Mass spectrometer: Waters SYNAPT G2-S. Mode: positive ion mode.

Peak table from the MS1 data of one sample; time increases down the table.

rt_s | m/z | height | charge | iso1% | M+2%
347 | 245.097 | 1.6e2 | - | - | -
347 | 135.987 | 1.4e2 | - | - | -
348 | 268.910 | 4.9e2 | - | - | -
348 | 201.105 | 2.5e2 | - | - | -
348 | 79.047 | 1.3e2 | - | - | -
348 | 158.958 | 1.3e2 | - | - | -
349 | 225.106 | 2.9e2 | - | - | -
349 | 208.939 | 2.2e2 | - | - | -
349 | 207.982 | 1.9e2 | - | - | -
349 | 181.102 | 1.7e2 | - | - | -
349 | 199.146 | 1.5e2 | - | - | -
349 | 301.077 | 4.2e2 | - | - | -
349 | 191.938 | 3.5e2 | - | - | -
349 | 144.987 | 3.0e2 | - | - | -
349 | 163.033 | 2.3e2 | - | - | -
349 | 133.079 | 2.2e2 | - | - | -
349 | 159.094 | 1.5e2 | - | - | -
349 | 179.103 | 1.4e2 | - | - | -
350 | 192.946 | 3.5e2 | - | - | -
350 | 284.237 | 3.2e2 | - | - | -
350 | 138.959 | 2.9e2 | - | - | -
350 | 236.935 | 1.9e2 | - | - | -
350 | 246.859 | 1.4e2 | - | - | -
350 | 101.934 | 1.4e2 | - | - | -
350 | 101.958 | 1.2e2 | - | - | -
350 | 157.998 | 3.1e2 | - | - | -
350 | 192.935 | 2.1e2 | - | - | -
350 | 114.959 | 1.9e2 | - | - | -
350 | 97.984 | 1.4e2 | - | - | -
351 | 144.075 | 6.4e2 | - | - | -
351 | 283.175 | 5.6e2 | - | - | -
351 | 142.960 | 3.7e2 | - | - | -
351 | 140.062 | 2.8e2 | - | - | -
351 | 126.980 | 2.4e2 | - | - | -
351 | 118.079 | 2.3e2 | - | - | -
351 | 172.129 | 1.9e2 | - | - | -
351 | 179.060 | 1.6e2 | - | - | -
351 | 70.935 | 1.5e2 | - | - | -
351 | 140.991 | 1.4e2 | - | - | -
352 | 158.091 | 8.8e2 | - | - | -
352 | 429.249 | 3.3e2 | - | - | -
352 | 89.933 | 3.2e2 | - | - | -
352 | 151.916 | 2.9e2 | - | - | -
352 | 161.091 | 2.7e2 | - | - | -
352 | 184.988 | 2.2e2 | - | - | -
352 | 193.925 | 2.0e2 | - | - | -
354 | 230.888 | 4.6e2 | - | - | -
354 | 247.888 | 2.4e2 | - | - | -
354 | 312.328 | 1.4e2 | - | - | -
354 | 195.119 | 1.4e2 | - | - | -
354 | 173.131 | 9.9e1 | - | - | -
355 | 126.966 | 5.0e2 | - | - | -
355 | 214.137 | 4.1e2 | - | - | -
355 | 229.138 | 3.5e2 | - | - | -
355 | 211.092 | 2.1e2 | - | - | -
355 | 96.074 | 1.2e2 | - | - | -
356 | 154.976 | 2.7e2 | - | - | -
356 | 218.926 | 2.0e2 | - | - | -
356 | 209.976 | 1.5e2 | - | - | -
357 | 158.957 | 1.6e2 | - | - | -
357 | 177.943 | 1.2e2 | - | - | -
358 | 135.074 | 1.4e2 | - | - | -
358 | 111.962 | 2.8e2 | - | - | -
358 | 138.982 | 2.0e2 | - | - | -
359 | 104.002 | 6.0e2 | - | - | -
360 | 229.103 | 3.5e2 | - | - | -
360 | 284.296 | 3.2e2 | - | - | -
360 | 149.018 | 2.9e2 | - | - | -
360 | 279.864 | 2.4e2 | - | - | -
360 | 156.959 | 1.6e2 | - | - | -
360 | 164.125 | 1.2e2 | - | - | -
360 | 184.991 | 1.2e2 | - | - | -
361 | 281.099 | 1.9e2 | - | - | -
361 | 105.026 | 1.8e2 | - | - | -
361 | 170.092 | 1.7e2 | - | - | -
361 | 141.929 | 1.6e2 | - | - | -
361 | 118.060 | 1.5e2 | - | - | -
361 | 199.145 | 1.4e2 | - | - | -
361 | 235.167 | 1.2e2 | - | - | -
361 | 109.962 | 1.1e2 | - | - | -
361 | 192.153 | 3.9e2 | - | - | -
361 | 192.934 | 1.6e2 | - | - | -
361 | 112.966 | 1.2e2 | - | - | -
362 | 261.130 | 4.6e2 | - | - | -
362 | 317.047 | 1.6e2 | - | - | -
362 | 209.077 | 1.3e2 | - | - | -
363 | 171.142 | 3.0e2 | - | - | -
363 | 201.885 | 2.0e2 | - | - | -
363 | 130.059 | 1.8e2 | - | - | -
363 | 207.981 | 1.4e2 | - | - | -
363 | 313.908 | 1.2e2 | - | - | -
364 | 140.995 | 2.7e2 | - | - | -
364 | 127.974 | 2.3e2 | - | - | -
364 | 172.127 | 2.0e2 | - | - | -
364 | 145.029 | 1.7e2 | - | - | -
364 | 307.862 | 1.6e2 | - | - | -
364 | 195.116 | 1.6e2 | - | - | -
364 | 305.156 | 1.6e2 | - | - | -
364 | 139.957 | 1.3e2 | - | - | -
364 | 192.945 | 5.2e2 | - | - | -
364 | 208.942 | 3.3e2 | - | - | -
364 | 429.248 | 3.3e2 | - | - | -
364 | 199.176 | 2.4e2 | - | - | -
364 | 225.110 | 2.0e2 | - | - | -
364 | 247.889 | 1.5e2 | - | - | -
364 | 135.076 | 9.9e1 | - | - | -
367 | 195.911 | 3.5e2 | - | - | -
367 | 92.960 | 1.3e2 | - | - | -
367 | 383.265 | 1.1e2 | - | - | -
368 | 112.961 | 2.0e2 | - | - | -
368 | 293.108 | 1.6e2 | - | - | -
368 | 137.037 | 1.4e2 | - | - | -
368 | 231.117 | 7.5e2 | 1 | 21 | -
368 | 161.007 | 3.7e2 | - | - | -
368 | 223.091 | 2.3e2 | - | - | -
368 | 219.896 | 1.8e2 | - | - | -
368 | 167.912 | 1.2e2 | - | - | -
369 | 116.969 | 4.8e2 | - | - | -
369 | 182.958 | 2.1e2 | - | - | -
369 | 220.931 | 1.7e2 | - | - | -
369 | 413.278 | 1.6e2 | - | - | -
369 | 201.883 | 1.5e2 | - | - | -
369 | 236.933 | 7.6e1 | - | - | -
370 | 372.265 | 3.1e2 | - | - | -
370 | 161.092 | 3.1e2 | - | - | -
370 | 136.925 | 2.2e2 | - | - | -
370 | 192.142 | 2.1e2 | - | - | -
370 | 136.915 | 1.7e2 | - | - | -
370 | 183.091 | 1.0e2 | - | - | -
371 | 301.076 | 4.4e2 | - | - | -
371 | 154.971 | 1.5e2 | - | - | -
371 | 182.128 | 1.3e2 | - | - | -
372 | 349.186 | 9.2e2 | - | - | -
372 | 102.006 | 4.5e2 | - | - | -
372 | 98.978 | 1.9e2 | - | - | -
372 | 110.002 | 1.5e2 | - | - | -
373 | 214.915 | 5.8e2 | - | - | -
373 | 126.965 | 5.8e2 | - | - | -
373 | 115.958 | 2.8e2 | - | - | -
373 | 151.919 | 2.7e2 | - | - | -
373 | 179.059 | 2.6e2 | - | - | -
373 | 170.092 | 1.7e2 | - | - | -
373 | 140.956 | 1.7e2 | - | - | -
373 | 195.084 | 1.3e2 | - | - | -
374 | 268.912 | 2.8e2 | - | - | -
374 | 144.975 | 2.8e2 | - | - | -
374 | 135.075 | 2.1e2 | - | - | -
374 | 192.935 | 2.1e2 | - | - | -
374 | 100.925 | 2.0e2 | - | - | -
374 | 309.936 | 1.6e2 | - | - | -
374 | 118.080 | 1.4e2 | - | - | -
374 | 89.053 | 1.3e2 | - | - | -
374 | 247.892 | 1.2e2 | - | - | -
374 | 109.962 | 8.8e1 | - | - | -
374 | 214.138 | 2.8e2 | - | - | -
374 | 227.088 | 2.5e2 | - | - | -
374 | 134.937 | 1.8e2 | - | - | -
374 | 171.095 | 1.6e2 | - | - | -
374 | 138.958 | 1.6e2 | - | - | -
375 | 201.110 | 2.2e2 | - | - | -
375 | 199.145 | 1.9e2 | - | - | -
375 | 122.053 | 1.4e2 | - | - | -
375 | 227.121 | 8.2e1 | - | - | -
376 | 191.938 | 3.4e2 | - | - | -
376 | 150.122 | 1.7e2 | - | - | -
377 | 413.276 | 3.7e2 | - | - | -
377 | 197.125 | 3.5e2 | - | - | -
377 | 142.961 | 3.3e2 | - | - | -
377 | 259.113 | 2.1e2 | - | - | -
377 | 140.960 | 1.9e2 | - | - | -
377 | 130.153 | 1.8e2 | - | - | -
378 | 137.958 | 4.2e2 | - | - | -
378 | 124.950 | 1.4e2 | - | - | -
380 | 137.036 | 1.7e2 | - | - | -
380 | 158.955 | 1.5e2 | - | - | -
380 | 157.998 | 1.9e2 | - | - | -
380 | 277.094 | 1.3e2 | - | - | -
381 | 190.929 | 6.2e2 | - | - | -
381 | 268.909 | 3.0e2 | - | - | -
381 | 161.090 | 2.4e2 | - | - | -
381 | 133.080 | 2.2e2 | - | - | -
381 | 247.889 | 1.8e2 | - | - | -
381 | 195.116 | 1.7e2 | - | - | -
381 | 156.957 | 1.2e2 | - | - | -
382 | 182.957 | 4.1e2 | - | - | -
382 | 111.962 | 3.0e2 | - | - | -
382 | 97.984 | 2.3e2 | - | - | -
382 | 163.035 | 1.1e2 | - | - | -
382 | 109.964 | 1.2e2 | - | - | -
383 | 102.006 | 4.9e2 | - | - | -
383 | 141.978 | 4.0e2 | - | - | -
383 | 230.885 | 3.1e2 | - | - | -
383 | 222.956 | 2.2e2 | - | - | -
383 | 247.892 | 2.0e2 | - | - | -
383 | 367.269 | 1.9e2 | - | - | -
383 | 275.149 | 1.1e2 | - | - | -
383 | 174.123 | 1.0e2 | - | - | -
383 | 228.228 | 8.3e1 | - | - | -
384 | 195.907 | 5.4e2 | - | - | -
385 | 268.912 | 2.7e2 | - | - | -
385 | 131.944 | 1.7e2 | - | - | -
385 | 135.986 | 1.6e2 | - | - | -
385 | 98.980 | 1.0e2 | - | - | -
386 | 194.115 | 4.8e2 | - | - | -
386 | 177.944 | 2.0e2 | - | - | -
388 | 181.928 | 3.3e2 | - | - | -
388 | 190.931 | 3.2e2 | - | - | -
388 | 236.936 | 2.0e2 | - | - | -
388 | 130.059 | 1.5e2 | - | - | -
388 | 312.326 | 1.8e2 | - | - | -
389 | 388.260 | 5.5e2 | - | - | -
389 | 171.094 | 4.4e2 | - | - | -
389 | 161.007 | 3.4e2 | - | - | -
389 | 131.923 | 3.0e2 | - | - | -
389 | 155.065 | 2.0e2 | - | - | -
389 | 144.987 | 1.8e2 | - | - | -
389 | 309.938 | 1.4e2 | - | - | -
389 | 163.033 | 1.2e2 | - | - | -
389 | 317.049 | 1.2e2 | - | - | -
389 | 156.958 | 1.2e2 | - | - | -
392 | 174.180 | 5.5e2 | - | - | -
392 | 114.964 | 3.4e2 | - | - | -
392 | 209.926 | 3.3e2 | - | - | -
392 | 429.252 | 3.0e2 | - | - | -
392 | 111.038 | 2.3e2 | - | - | -
392 | 184.880 | 2.0e2 | - | - | -
392 | 219.894 | 1.5e2 | - | - | -
392 | 131.998 | 1.0e2 | - | - | -
393 | 257.098 | 5.6e2 | - | - | -
393 | 191.937 | 4.2e2 | - | - | -
393 | 101.933 | 1.8e2 | - | - | -
393 | 95.967 | 1.6e2 | - | - | -
395 | 214.913 | 3.9e2 | - | - | -
395 | 218.106 | 2.9e2 | - | - | -
395 | 233.068 | 1.5e2 | - | - | -
395 | 171.143 | 4.8e2 | - | - | -
395 | 170.092 | 3.8e2 | - | - | -
395 | 200.138 | 2.1e2 | - | - | -
395 | 218.925 | 2.0e2 | - | - | -
395 | 140.957 | 1.8e2 | - | - | -
395 | 135.074 | 1.5e2 | - | - | -
395 | 429.244 | 1.2e2 | - | - | -
395 | 279.868 | 8.6e1 | - | - | -
397 | 137.959 | 4.3e2 | - | - | -
397 | 92.960 | 2.0e2 | - | - | -
397 | 258.885 | 1.4e2 | - | - | -
398 | 231.096 | 6.1e2 | - | - | -
398 | 199.147 | 3.0e2 | - | - | -
398 | 172.128 | 2.7e2 | - | - | -
398 | 98.966 | 1.5e2 | - | - | -
398 | 413.269 | 1.4e2 | - | - | -
399 | 201.884 | 3.4e2 | - | - | -
399 | 229.101 | 3.0e2 | - | - | -
400 | 182.956 | 3.0e2 | - | - | -
400 | 511.287 | 2.8e2 | - | - | -
400 | 138.966 | 2.4e2 | - | - | -
400 | 187.122 | 1.3e2 | - | - | -
402 | 209.923 | 3.8e2 | - | - | -
402 | 284.233 | 2.4e2 | - | - | -
403 | 102.007 | 4.9e2 | - | - | -
403 | 183.110 | 3.5e2 | - | - | -
403 | 193.158 | 1.6e2 | - | - | -
403 | 257.099 | 1.3e2 | - | - | -
406 | 173.979 | 8.0e2 | - | - | -
406 | 163.964 | 7.9e2 | - | - | -
406 | 437.243 | 7.5e2 | - | - | -
406 | 115.958 | 2.7e2 | - | - | -
406 | 161.091 | 2.3e2 | - | - | -
406 | 139.957 | 2.0e2 | - | - | -
406 | 136.924 | 2.0e2 | - | - | -
406 | 275.147 | 2.0e2 | - | - | -
406 | 179.985 | 1.6e2 | - | - | -
407 | 179.103 | 2.1e2 | - | - | -
407 | 144.075 | 1.9e2 | - | - | -
407 | 98.979 | 1.5e2 | - | - | -
407 | 98.089 | 1.2e2 | - | - | -
407 | 262.855 | 1.2e2 | - | - | -
409 | 118.080 | 2.3e2 | - | - | -
409 | 235.045 | 2.2e2 | - | - | -
409 | 97.954 | 1.9e2 | - | - | -
409 | 211.090 | 1.5e2 | - | - | -
409 | 183.091 | 1.4e2 | - | - | -
409 | 429.242 | 1.3e2 | - | - | -
410 | 149.018 | 3.8e2 | - | - | -
410 | 177.122 | 3.1e2 | - | - | -
410 | 251.124 | 2.5e2 | - | - | -
410 | 413.275 | 2.3e2 | - | - | -
410 | 140.990 | 2.2e2 | - | - | -
410 | 92.961 | 1.6e2 | - | - | -
411 | 268.910 | 3.9e2 | - | - | -
411 | 89.933 | 3.3e2 | - | - | -
411 | 284.294 | 3.2e2 | - | - | -
411 | 158.956 | 1.9e2 | - | - | -
411 | 112.961 | 1.8e2 | - | - | -
411 | 225.108 | 1.5e2 | - | - | -
412 | 130.059 | 2.0e2 | - | - | -
412 | 114.958 | 1.9e2 | - | - | -
412 | 154.982 | 1.2e2 | - | - | -
413 | 194.114 | 6.8e2 | - | - | -
413 | 200.142 | 6.6e2 | - | - | -
413 | 236.937 | 2.9e2 | - | - | -
413 | 184.882 | 2.1e2 | - | - | -
413 | 126.982 | 1.9e2 | - | - | -
413 | 172.107 | 1.8e2 | - | - | -
413 | 141.930 | 1.4e2 | - | - | -
413 | 115.000 | 1.2e2 | - | - | -
413 | 163.068 | 1.1e2 | - | - | -
415 | 284.238 | 3.7e2 | - | - | -
415 | 163.034 | 2.3e2 | - | - | -
415 | 95.967 | 1.8e2 | - | - | -
415 | 119.078 | 9.1e1 | - | - | -
417 | 142.954 | 2.6e2 | - | - | -
417 | 130.002 | 2.0e2 | - | - | -
417 | 99.958 | 1.7e2 | - | - | -
418 | 429.250 | 4.1e2 | - | - | -
418 | 172.973 | 3.4e2 | - | - | -
418 | 117.928 | 1.7e2 | - | - | -
418 | 258.887 | 1.5e2 | - | - | -
418 | 157.998 | 1.3e2 | - | - | -
418 | 313.907 | 1.1e2 | - | - | -
419 | 497.247 | 6.3e2 | - | - | -
419 | 245.134 | 4.4e2 | - | - | -
419 | 230.888 | 3.1e2 | - | - | -
419 | 131.060 | 1.5e2 | - | - | -
420 | 131.944 | 4.0e2 | - | - | -
420 | 208.940 | 3.1e2 | - | - | -
420 | 156.075 | 2.8e2 | - | - | -
420 | 214.138 | 2.7e2 | - | - | -
420 | 312.326 | 2.4e2 | - | - | -
420 | 144.977 | 2.2e2 | - | - | -
420 | 124.950 | 2.1e2 | - | - | -
420 | 273.133 | 1.7e2 | - | - | -
421 | 183.107 | 3.3e2 | - | - | -
421 | 105.028 | 1.6e2 | - | - | -
421 | 193.158 | 1.1e2 | - | - | -
422 | 334.226 | 3.0e2 | - | - | -
422 | 187.123 | 2.1e2 | - | - | -
422 | 236.162 | 1.8e2 | - | - | -
422 | 136.915 | 1.2e2 | - | - | -
423 | 199.177 | 3.7e2 | - | - | -
423 | 118.080 | 1.9e2 | - | - | -
423 | 199.091 | 8.8e2 | - | - | -
423 | 259.151 | 5.7e2 | - | - | -
423 | 183.109 | 4.4e2 | - | - | -
423 | 150.122 | 4.3e2 | - | - | -
423 | 219.055 | 3.3e2 | - | - | -
423 | 148.034 | 2.5e2 | - | - | -
423 | 179.059 | 2.5e2 | - | - | -
423 | 140.990 | 2.2e2 | - | - | -
424 | 112.949 | 5.1e2 | - | - | -
424 | 209.925 | 3.8e2 | - | - | -
424 | 239.087 | 2.7e2 | - | - | -
424 | 92.961 | 2.5e2 | - | - | -
424 | 304.212 | 2.2e2 | - | - | -
424 | 227.124 | 1.9e2 | - | - | -
424 | 197.074 | 1.8e2 | - | - | -
424 | 151.068 | 1.5e2 | - | - | -
425 | 130.960 | 6.2e2 | - | - | -
425 | 174.144 | 4.0e2 | - | - | -
425 | 222.957 | 2.1e2 | - | - | -
425 | 173.043 | 1.6e2 | - | - | -
425 | 154.977 | 1.6e2 | - | - | -
426 | 214.137 | 3.1e2 | - | - | -
426 | 166.954 | 2.7e2 | - | - | -
428 | 525.302 | 9.3e2 | - | - | -
428 | 157.079 | 6.7e2 | - | - | -
428 | 257.098 | 1.8e2 | - | - | -
428 | 138.967 | 1.5e2 | - | - | -
430 | 102.006 | 5.8e2 | - | - | -
430 | 192.944 | 4.1e2 | - | - | -
430 | 231.118 | 3.5e2 | - | - | -
430 | 101.933 | 1.9e2 | - | - | -
430 | 192.142 | 1.5e2 | - | - | -
431 | 241.881 | 2.0e2 | - | - | -
431 | 181.982 | 1.9e2 | - | - | -
431 | 503.314 | 1.9e2 | - | - | -
431 | 119.080 | 1.4e2 | - | - | -
431 | 235.049 | 1.0e2 | - | - | -
432 | 142.959 | 4.4e2 | - | - | -
432 | 268.910 | 4.0e2 | - | - | -
432 | 182.132 | 1.3e2 | - | - | -
433 | 117.927 | 1.4e2 | - | - | -
434 | 547.347 | 4.1e2 | - | - | -
434 | 199.146 | 2.7e2 | - | - | -
434 | 312.327 | 2.2e2 | - | - | -
434 | 279.864 | 1.9e2 | - | - | -
434 | 586.311 | 1.3e2 | - | - | -
434 | 336.237 | 1.3e2 | - | - | -
435 | 191.139 | 8.7e2 | - | - | -
435 | 569.333 | 8.6e2 | - | - | -
435 | 115.959 | 3.7e2 | - | - | -
435 | 192.935 | 2.3e2 | - | - | -
435 | 134.936 | 1.7e2 | - | - | -
435 | 117.929 | 1.4e2 | - | - | -
435 | 191.941 | 1.3e2 | - | - | -
435 | 307.863 | 1.2e2 | - | - | -
436 | 569.329 | 5.3e2 | - | - | -
436 | 182.958 | 4.6e2 | - | - | -
436 | 219.052 | 3.5e2 | - | - | -
436 | 97.954 | 2.0e2 | - | - | -
